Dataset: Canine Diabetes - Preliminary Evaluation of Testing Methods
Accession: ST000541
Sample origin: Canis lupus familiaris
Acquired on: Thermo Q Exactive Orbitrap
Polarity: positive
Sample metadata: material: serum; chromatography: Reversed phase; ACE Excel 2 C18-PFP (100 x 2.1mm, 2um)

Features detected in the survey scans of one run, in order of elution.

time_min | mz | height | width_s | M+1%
8.10 | 149.5570 | 1.3e5 | 3 | -
8.10 | 127.1115 | 1.2e5 | 7 | -
8.10 | 342.0753 | 1.2e5 | 3 | -
8.10 | 109.1013 | 1.1e5 | 8 | -
8.10 | 142.0863 | 9.3e4 | 3 | -
8.11 | 171.0914 | 9.5e5 | 3 | 10
8.11 | 169.0757 | 6.4e5 | 3 | 12
8.11 | 173.1070 | 5.1e5 | 3 | -
8.11 | 329.1561 | 3.5e5 | 4 | 17
8.11 | 113.0354 | 1.7e5 | 7 | -
8.11 | 124.0756 | 1.7e5 | 3 | -
8.11 | 114.0733 | 1.3e5 | 39 | -
8.11 | 316.2112 | 1.0e5 | 3 | -
8.11 | 108.5365 | 8.9e4 | 5 | -
8.11 | 173.0803 | 8.6e4 | 3 | -
8.11 | 84.0575 | 8.3e4 | 3 | -
8.11 | 297.1308 | 7.3e4 | 5 | -
8.12 | 219.1120 | 5.3e5 | 3 | -
8.12 | 83.5169 | 2.1e5 | 6 | -
8.12 | 156.0418 | 1.4e5 | 51 | -
8.12 | 281.1356 | 1.2e5 | 3 | -
8.12 | 125.0961 | 1.0e5 | 4 | -
8.12 | 330.2028 | 8.2e4 | 3 | -
8.13 | 90.5063 | 1.7e5 | 9 | -
8.13 | 442.2650 | 1.1e5 | 3 | -
8.13 | 82.0191 | 1.1e5 | 3 | -
8.13 | 129.0909 | 9.3e4 | 138 | -
8.15 | 166.0861 | 2.1e5 | 4 | -
8.15 | 126.0912 | 8.0e4 | 3 | -
8.16 | 199.9871 | 6.4e5 | 321 | -
8.16 | 195.1123 | 2.2e5 | 3 | -
8.16 | 90.0086 | 8.5e4 | 31 | -
8.17 | 82.0221 | 5.5e5 | 5 | -
8.17 | 249.2427 | 2.1e5 | 34 | 20
8.17 | 308.1156 | 2.0e5 | 3 | -
8.17 | 77.9985 | 1.7e5 | 27 | -
8.17 | 152.0703 | 9.1e4 | 2 | -
8.17 | 309.1310 | 8.5e4 | 3 | -
8.17 | 91.5045 | 7.5e4 | 13 | -
8.18 | 239.1383 | 2.3e5 | 4 | -
